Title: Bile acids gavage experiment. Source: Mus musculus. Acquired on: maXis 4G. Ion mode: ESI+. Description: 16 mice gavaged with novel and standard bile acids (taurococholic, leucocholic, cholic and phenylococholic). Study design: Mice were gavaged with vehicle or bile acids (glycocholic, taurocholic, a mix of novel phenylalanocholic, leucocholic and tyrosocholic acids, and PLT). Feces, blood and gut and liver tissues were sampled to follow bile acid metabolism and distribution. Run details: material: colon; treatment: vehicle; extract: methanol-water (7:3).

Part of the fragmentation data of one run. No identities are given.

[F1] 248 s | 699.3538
"mz","Height %"
"666.3531","100"
"215.1373","86"
"454.1909","59"
"243.1343","48"
"667.3566","42"
"339.1651","36"
"472.2048","35"
"416.2596","31"
"303.1795","31"
"175.1185","30"
"230.0745","27"
"601.2569","23"
"579.3271","20"
"619.2710","19"
"86.0960","17"
"699.3606","16"
"120.0818","15"
"455.1939","15"

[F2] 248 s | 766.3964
"mz","Height %"
"456.2465","100"
"357.1773","82"
"428.2441","34"
"457.2473","26"
"300.1499","18"
"201.0846","16"
"358.1770","16"
"256.1642","14"
"766.3962","11"
"429.2480","11"
"276.1687","10"
"462.2453","10"
"173.0910","10"
"207.1139","10"
"229.1529","10"
"200.0964","9"
"327.2014","9"
"539.2977","9"

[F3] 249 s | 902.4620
"mz","Height %"
"357.2101","100"
"358.2133","25"
"203.1356","12"
"899.4661","11"
"902.4594","9"
"225.0780","9"
"470.3033","8"
"785.4283","8"
"227.1128","7"
"788.4469","7"
"470.2582","7"
"397.1262","7"
"279.1706","7"
"304.1799","6"
"329.1452","6"
"226.1199","6"
"289.1825","6"
"265.1172","6"

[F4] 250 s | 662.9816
"mz","Height %"
"230.1125","100"
"119.0825","37"
"202.1178","22"
"195.0776","17"
"136.0737","13"
"213.0833","13"
"231.1136","11"
"120.0829","11"
"86.0975","10"
"186.0866","9"
"187.1091","8"
"314.1344","8"
"406.2312","8"
"375.2341","7"
"434.2265","7"
"431.2360","7"
"572.2084","7"
"261.1551","7"

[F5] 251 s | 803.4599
"mz","Height %"
"486.2868","100"
"298.1751","86"
"397.2420","70"
"199.1418","63"
"280.1615","49"
"312.2273","44"
"615.3490","42"
"120.0816","40"
"714.4142","37"
"597.3381","34"
"171.1508","33"
"213.1610","29"
"185.0921","27"
"270.1818","26"
"318.1842","26"
"171.1114","26"
"173.1302","23"
"487.2928","23"

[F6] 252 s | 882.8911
"mz","Height %"
"572.2209","100"
"643.2538","94"
"756.3387","69"
"501.1837","68"
"173.1285","44"
"388.0958","41"
"573.2247","41"
"250.1227","39"
"644.2603","37"
"201.1224","36"
"855.4120","34"
"811.3116","30"
"473.1861","29"
"757.3423","26"
"438.1804","25"
"856.4164","23"
"86.0981","17"
"600.3177","16"

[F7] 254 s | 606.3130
"mz","Height %"
"206.1167","100"
"277.1916","52"
"440.2521","43"
"458.2625","38"
"278.1936","16"
"441.2515","14"
"155.0788","10"
"207.1204","10"
"159.0920","8"
"120.0850","8"
"136.0726","7"
"442.2608","7"
"293.1911","7"
"261.1231","7"
"459.2666","7"
"171.1113","6"
"147.1156","6"
"236.0864","6"

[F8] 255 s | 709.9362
"mz","Height %"
"214.1164","100"
"327.2017","41"
"244.1665","28"
"299.2054","24"
"328.2047","18"
"547.3432","12"
"215.1219","11"
"229.1212","10"
"300.2104","10"
"186.1250","10"
"357.2416","9"
"546.8541","8"
"709.9387","8"
"136.0752","7"
"212.0969","7"
"157.1313","6"
"185.1656","5"
"603.3942","5"

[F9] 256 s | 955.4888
"mz","Height %"
"173.1287","100"
"201.1238","80"
"375.2327","26"
"174.1281","14"
"418.1701","9"
"201.0852","8"
"204.0885","8"
"444.2370","7"
"316.1518","7"
"303.1624","7"
"321.1767","7"
"202.1265","6"
"245.1349","6"
"379.1898","6"
"841.2502","6"
"558.2093","5"
"564.2335","5"
"378.7196","5"

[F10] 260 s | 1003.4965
"mz","Height %"
"1003.4980","100"
"511.2853","40"
"442.2780","36"
"658.3581","28"
"493.2694","24"
"232.1376","17"
"443.2791","16"
"412.2050","15"
"394.2084","15"
"571.3172","14"
"973.4453","14"
"999.5191","14"
"204.0843","12"
"801.3710","11"
"686.3544","11"
"1000.5396","9"
"120.0787","8"
"873.9324","8"

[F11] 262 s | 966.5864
"mz","Height %"
"966.5884","100"
"244.1640","53"
"839.4989","38"
"357.2500","37"
"513.3036","25"
"726.4278","25"
"840.4943","18"
"470.3304","15"
"245.1689","11"
"593.3295","11"
"385.2423","10"
"964.4998","10"
"708.4129","10"
"727.4044","10"
"358.2553","9"
"480.2786","8"
"495.2904","8"
"313.1878","7"

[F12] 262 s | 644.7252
"mz","Height %"
"244.1646","100"
"212.1004","61"
"640.4382","40"
"296.1954","39"
"357.2426","36"
"385.2434","29"
"201.1234","26"
"627.3464","26"
"86.0982","25"
"245.1677","22"
"214.1163","20"
"325.1845","20"
"358.2547","19"
"215.1417","18"
"546.8355","17"
"297.1890","16"
"569.4003","16"
"226.1533","16"

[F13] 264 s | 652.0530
"mz","Height %"
"244.1646","100"
"201.1223","51"
"212.1037","47"
"296.1953","37"
"385.2449","23"
"640.4392","22"
"86.0978","20"
"357.2463","19"
"627.3411","17"
"325.1848","15"
"546.8460","15"
"513.3005","15"
"214.1193","13"
"173.1268","12"
"313.1857","12"
"453.2422","11"
"547.3444","11"
"245.1669","11"

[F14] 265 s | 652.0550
"mz","Height %"
"244.1658","100"
"201.1220","32"
"640.4359","32"
"357.2519","30"
"212.1038","27"
"86.0977","24"
"296.1972","23"
"187.1428","20"
"173.1256","17"
"314.2039","17"
"569.3988","16"
"297.1966","14"
"470.3242","13"
"245.1671","13"
"325.1542","12"
"513.2964","12"
"174.1305","12"
"286.1764","11"

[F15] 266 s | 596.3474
"mz","Height %"
"344.1705","100"
"345.1767","76"
"470.2635","71"
"343.1662","39"
"471.2651","27"
"346.1792","20"
"596.3489","12"
"593.3250","12"
"469.2529","9"
"594.3249","9"
"468.2474","8"
"86.0975","6"
"159.1178","5"
"110.0714","5"
"271.1422","4"
"472.2746","4"
"159.0907","3"
"180.1008","3"

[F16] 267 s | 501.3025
"mz","Height %"
"245.1625","100"
"217.1678","31"
"273.1521","30"
"98.0978","20"
"246.1670","16"
"134.0972","14"
"132.0796","14"
"86.0980","12"
"218.1795","10"
"116.0689","8"
"274.1678","8"
"110.0715","7"
"135.0985","7"
"181.0954","6"
"228.0474","6"
"129.1037","6"
"180.1063","6"
"156.1060","5"

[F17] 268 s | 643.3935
"mz","Height %"
"227.1758","100"
"199.1778","33"
"326.2421","23"
"159.0936","15"
"228.1801","14"
"233.1270","12"
"374.2064","12"
"587.3465","11"
"86.1002","10"
"136.0768","9"
"173.1279","9"
"253.1630","7"
"261.1273","7"
"180.0875","7"
"225.1249","7"
"328.2236","7"
"273.1685","7"
"120.0798","6"

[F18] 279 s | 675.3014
"mz","Height %"
"383.1254","100"
"180.1007","90"
"470.2608","22"
"384.1265","16"
"185.1667","13"
"673.2899","10"
"243.1284","10"
"129.1044","10"
"376.1848","10"
"199.1785","10"
"267.1680","9"
"338.2101","9"
"210.0497","9"
"246.1173","9"
"469.2485","9"
"116.0694","9"
"213.1543","8"
"101.0718","8"

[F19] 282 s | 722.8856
"mz","Height %"
"300.1536","100"
"187.0707","61"
"573.3126","49"
"272.1585","46"
"573.8127","34"
"254.1484","28"
"86.0977","21"
"260.1941","19"
"722.8836","19"
"375.2229","18"
"282.1417","15"
"397.2051","15"
"379.1947","12"
"301.1582","11"
"169.0970","10"
"468.2408","8"
"129.0996","7"
"273.1664","7"

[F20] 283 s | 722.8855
"mz","Height %"
"300.1554","100"
"187.0718","85"
"272.1585","49"
"573.3076","48"
"86.1002","35"
"397.2164","25"
"375.2244","21"
"254.1491","21"
"169.0605","19"
"260.1961","17"
"301.1505","17"
"169.0954","17"
"129.1053","17"
"573.8234","15"
"379.1962","15"
"722.8894","14"
"282.1815","13"
"340.1849","11"

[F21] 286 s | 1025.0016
"mz","Height %"
"442.2751","100"
"553.2979","73"
"232.1404","55"
"535.2875","53"
"536.2858","28"
"872.4174","24"
"454.2310","21"
"571.3106","20"
"847.4309","20"
"801.3699","16"
"233.1377","16"
"974.4689","14"
"256.1288","12"
"443.2809","11"
"554.2975","10"
"701.3701","10"
"686.3416","10"
"873.4139","10"

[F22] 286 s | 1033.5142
"mz","Height %"
"442.2750","100"
"553.2962","82"
"535.2874","61"
"801.3756","26"
"700.3752","25"
"232.1368","24"
"872.4095","23"
"443.2823","22"
"536.3025","20"
"802.3792","19"
"1025.0031","18"
"454.2301","16"
"847.4396","15"
"701.3625","14"
"554.3093","13"
"686.3519","12"
"436.2172","12"
"571.3281","11"

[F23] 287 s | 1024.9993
"mz","Height %"
"442.2755","100"
"535.2842","86"
"553.3021","59"
"232.1407","33"
"536.2864","29"
"554.3018","26"
"801.3676","23"
"700.3664","21"
"443.2796","19"
"873.4156","17"
"802.3757","15"
"175.1164","13"
"701.3747","12"
"1024.9958","12"
"571.3062","12"
"537.2966","11"
"298.1755","10"
"454.2360","10"

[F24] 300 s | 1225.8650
"mz","Height %"
"817.5807","100"
"818.5848","49"
"373.2723","46"
"391.2824","33"
"409.2925","16"
"355.2614","14"
"374.2750","12"
"819.5909","12"
"392.2860","9"
"799.5742","4"
"410.2924","4"
"356.2626","4"

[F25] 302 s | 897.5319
"mz","Height %"
"373.2701","100"
"355.2595","90"
"374.2767","40"
"356.2638","28"
"391.2806","14"
"371.2541","11"
"86.0999","11"
"136.0750","11"
"375.2796","10"
"353.2461","9"
"129.0779","9"
"337.2528","8"
"392.2848","7"
"345.2688","7"
"489.3130","6"
"338.2495","6"
"185.0923","6"
"161.1307","6"

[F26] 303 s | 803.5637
"mz","Height %"
"341.2454","100"
"359.2549","48"
"379.2921","20"
"373.2724","18"
"342.2558","17"
"356.2625","17"
"355.2560","12"
"361.2780","11"
"360.2574","8"
"377.2689","7"
"412.3091","6"
"177.1291","5"
"110.0715","5"
"323.2306","5"
"157.0661","4"
"375.2134","4"
"343.2383","4"
"341.1036","4"

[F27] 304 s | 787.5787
"mz","Height %"
"379.2917","100"
"361.2821","50"
"380.2967","23"
"362.2856","10"
"344.2549","6"
"381.2957","4"

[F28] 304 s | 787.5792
"mz","Height %"
"379.2938","100"
"361.2812","46"
"380.2943","27"
"362.2833","9"
"344.2583","5"
"290.2066","5"
"355.2621","4"
"381.3049","3"

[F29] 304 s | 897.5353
"mz","Height %"
"373.2720","100"
"355.2605","59"
"356.2672","23"
"374.2714","22"
"491.3079","18"
"353.2440","11"
"391.2844","10"
"389.2687","9"
"372.2691","6"
"473.2932","6"
"379.2950","5"
"159.1197","5"
"408.3071","4"
"120.0791","4"
"444.1878","4"
"337.2518","4"
"505.2616","4"
"799.5569","4"

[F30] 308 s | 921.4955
"mz","Height %"
"413.2639","100"
"431.2778","32"
"512.2685","26"
"511.2260","22"
"414.2700","21"
"398.2819","19"
"513.2791","16"
"397.2759","15"
"120.0821","15"
"514.2839","14"
"244.1724","13"
"263.1347","12"
"369.2739","10"
"345.1499","10"
"821.5425","10"
"462.2584","9"
"430.2496","9"
"229.1139","9"

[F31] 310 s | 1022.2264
"mz","Height %"
"391.2814","100"
"817.5814","50"
"373.2714","42"
"392.2864","27"
"818.5820","26"
"374.2741","12"
"355.2610","9"
"819.5861","8"
"393.2869","3"
"613.2821","3"

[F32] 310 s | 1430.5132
"mz","Height %"
"817.5809","100"
"818.5855","54"
"819.5897","22"
"391.2869","10"
"373.2696","6"
"820.5872","3"
"392.2867","3"

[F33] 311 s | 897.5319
"mz","Height %"
"373.2718","100"
"355.2605","81"
"374.2766","28"
"356.2675","26"
"391.2799","18"
"159.1085","6"
"371.2547","6"
"490.2545","6"
"473.2932","6"
"431.2718","5"
"475.2362","5"
"357.2672","5"
"489.2295","5"
"202.0864","4"
"110.0753","4"
"487.2046","4"
"420.1884","4"
"489.1135","4"

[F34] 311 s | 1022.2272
"mz","Height %"
"391.2827","100"
"373.2713","48"
"817.5840","43"
"392.2859","25"
"818.5833","24"
"374.2776","15"
"355.2583","10"
"613.2819","8"
"819.5848","7"
"393.2918","5"
"356.2695","3"

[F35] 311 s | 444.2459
"mz","Height %"
"138.0914","100"
"251.1723","31"
"207.1512","22"
"122.0626","12"
"139.0941","10"
"140.1051","8"
"279.1705","8"
"122.0971","4"
"94.0688","4"
"114.0915","4"
"148.0784","3"
"223.1839","3"
"229.0595","3"
"259.1368","3"
"444.2405","3"
"224.1459","3"

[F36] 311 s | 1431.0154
"mz","Height %"
"817.5818","100"
"818.5806","41"
"820.5958","14"
"819.5824","14"
"373.2727","7"
"392.2815","6"
"391.2878","6"
"1225.8612","6"
"374.2848","5"
"426.3253","5"
"1023.3842","5"
"1157.6599","4"
"1226.9028","4"
"614.2654","4"
"618.8815","4"
"808.1974","4"
"207.0693","4"
"444.2540","4"

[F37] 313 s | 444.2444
"mz","Height %"
"138.0911","100"
"140.1032","16"
"122.0597","16"
"207.1456","15"
"251.1781","12"
"149.0946","7"
"91.0528","7"
"94.0653","5"
"120.0855","5"
"150.1252","5"
"252.1631","4"
"146.0656","4"
"213.1676","4"
"120.0445","4"
"355.2652","4"
"199.1441","4"
"235.1468","4"
"122.0343","4"

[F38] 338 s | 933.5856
"mz","Height %"
"617.3274","100"
"618.3315","41"
"615.3102","17"
"325.1524","11"
"619.3301","11"
"616.3181","9"
"313.1491","8"
"315.1644","6"

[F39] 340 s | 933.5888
"mz","Height %"
"615.3127","100"
"617.3287","65"
"616.3228","40"
"619.3439","30"
"325.1527","21"
"313.1476","19"
"618.3328","18"
"620.3422","10"
"326.1505","10"
"136.0737","8"
"443.2828","7"
"327.1587","7"
"187.0912","6"
"622.3662","6"
"95.0480","6"
"314.1685","6"
"145.0266","6"
"515.2502","6"

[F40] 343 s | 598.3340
"mz","Height %"
"180.1013","100"
"208.0595","36"
"162.0554","31"
"462.2659","27"
"181.1037","23"
"190.0491","21"
"303.1688","21"
"337.2472","16"
"463.2678","10"
"319.2364","7"
"227.1467","7"
"304.1755","7"
"209.1326","6"
"305.1794","6"
"209.0662","5"
"241.1921","4"
"330.2688","4"
"126.0242","4"

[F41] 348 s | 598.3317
"mz","Height %"
"162.0546","100"
"208.0583","48"
"190.0504","37"
"462.2698","11"
"163.0578","9"
"209.0619","9"
"180.1017","8"
"337.2475","7"
"355.2610","4"
"213.1656","4"
"227.1460","3"
"159.1156","3"

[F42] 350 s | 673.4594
"mz","Height %"
"359.2162","100"
"337.2353","21"
"360.2171","19"
"357.2017","13"
"671.3636","6"
"147.1081","5"
"536.2359","5"
"472.2336","5"
"363.2274","5"
"213.1728","4"
"279.2250","4"
"185.1346","4"
"243.1244","4"
"539.3384","4"
"328.1777","3"
"209.1603","3"
"322.2735","3"
"245.0822","3"

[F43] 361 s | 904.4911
"mz","Height %"
"490.2878","100"
"491.2899","24"
"431.2141","17"
"104.1067","11"
"492.2983","4"
"437.1934","3"

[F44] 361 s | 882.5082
"mz","Height %"
"468.3055","100"
"469.3090","22"
"184.0725","13"
"104.1079","8"
"490.2883","7"
"450.2959","4"
"470.3122","3"

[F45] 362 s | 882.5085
"mz","Height %"
"468.3066","100"
"469.3095","21"
"184.0728","17"
"104.1075","8"
"490.2893","6"
"450.2932","5"

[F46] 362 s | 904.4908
"mz","Height %"
"490.2897","100"
"491.2896","22"
"431.2140","16"
"104.1070","14"
"437.1925","11"
"432.2209","6"
"492.2991","6"

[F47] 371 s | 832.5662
"mz","Height %"
"440.2748","100"
"299.2556","67"
"422.2633","22"
"441.2780","17"
"300.2589","13"
"379.2232","6"
"423.2657","6"
"516.3058","6"
"216.0629","4"
"268.2608","4"

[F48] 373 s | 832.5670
"mz","Height %"
"440.2748","100"
"299.2562","62"
"422.2656","26"
"441.2780","24"
"300.2587","13"
"379.2225","8"
"423.2680","6"
"442.2774","4"

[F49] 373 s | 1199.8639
"mz","Height %"
"415.2815","100"
"807.5765","85"
"808.5789","43"
"416.2843","25"
"433.2922","15"
"809.5795","10"
"417.2889","4"
"434.2949","4"

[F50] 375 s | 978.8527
"mz","Height %"
"488.2551","100"
"559.2942","35"
"317.1932","29"
"489.2601","28"
"246.1534","22"
"431.2381","19"
"356.1933","16"
"175.1185","16"
"672.3843","15"
"586.3310","14"
"801.4167","13"
"560.3011","10"
"516.3098","9"
"673.3773","9"
"432.2313","7"
"587.3338","7"
"914.5030","6"
"247.1728","5"

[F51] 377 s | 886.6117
"mz","Height %"
"494.3221","100"
"495.3273","25"
"184.0713","12"
"104.1065","8"
"496.3281","6"
"476.3123","4"
"516.3040","4"

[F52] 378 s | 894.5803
"mz","Height %"
"504.3023","100"
"505.3059","22"
"445.2293","11"
"104.1081","10"
"361.2733","9"
"506.3074","3"
"502.3207","3"

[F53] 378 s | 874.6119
"mz","Height %"
"482.3219","100"
"483.3255","26"
"184.0727","12"
"504.3051","10"
"104.1072","8"
"484.3265","4"
"464.3082","3"
"505.3087","3"

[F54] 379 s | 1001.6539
"mz","Height %"
"184.0719","100"
"482.3213","84"
"520.3353","61"
"483.3209","22"
"521.3419","17"
"1001.6541","17"
"104.1070","17"
"505.3081","14"
"542.3193","11"
"566.3262","9"
"504.3069","9"
"567.3163","8"
"185.0776","6"
"543.3300","5"
"544.3320","5"
"502.3250","5"
"385.2657","4"
"484.3313","4"

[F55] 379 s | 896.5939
"mz","Height %"
"504.3026","100"
"505.3049","27"
"104.1074","14"
"459.3052","9"
"445.2339","9"
"506.3065","6"
"184.0711","6"
"361.2668","6"
"446.2311","4"
"542.3254","4"

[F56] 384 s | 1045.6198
"mz","Height %"
"520.3363","100"
"521.3401","64"
"522.3416","35"
"1041.6733","19"
"542.3180","17"
"184.0724","9"
"104.1075","8"
"1042.6743","8"
"523.3450","5"
"1040.6628","5"
"544.3383","5"
"568.3331","4"
"543.3191","3"

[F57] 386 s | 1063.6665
"mz","Height %"
"520.3360","100"
"544.3365","94"
"542.3210","75"
"1063.6799","42"
"104.1082","32"
"545.3410","31"
"521.3425","31"
"543.3234","27"
"184.0715","21"
"1061.6553","21"
"546.3401","8"
"568.3420","5"
"522.3492","5"
"566.3199","5"
"590.3163","5"
"483.2421","5"
"623.4441","4"
"313.2723","4"

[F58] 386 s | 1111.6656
"mz","Height %"
"520.3387","100"
"542.3211","58"
"544.3331","39"
"104.1070","36"
"568.3260","21"
"521.3402","19"
"566.3182","15"
"543.3136","13"
"567.3148","12"
"590.3010","11"
"590.3238","11"
"1109.6649","10"
"591.3294","9"
"543.2779","8"
"313.2732","7"
"545.3473","7"
"184.0728","7"
"638.3289","6"

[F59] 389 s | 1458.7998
"mz","Height %"
"1458.8031","100"
"496.3330","85"
"518.3182","34"
"991.6678","26"
"488.2599","22"
"497.3422","20"
"520.3390","19"
"1013.6674","18"
"521.3562","14"
"489.2534","13"
"498.3405","11"
"559.2803","10"
"992.6509","10"
"1015.6515","9"
"496.2862","9"
"1004.7126","8"
"1038.6617","8"
"506.3256","8"

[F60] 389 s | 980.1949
"mz","Height %"
"518.3195","100"
"496.3352","71"
"520.3339","48"
"488.2538","41"
"519.3233","36"
"356.1896","35"
"497.3373","26"
"521.3410","15"
"431.2344","14"
"489.2554","14"
"317.1919","12"
"801.4228","12"
"184.0709","10"
"559.2979","10"
"175.1147","8"
"328.1960","8"
"542.3193","7"
"246.1560","6"
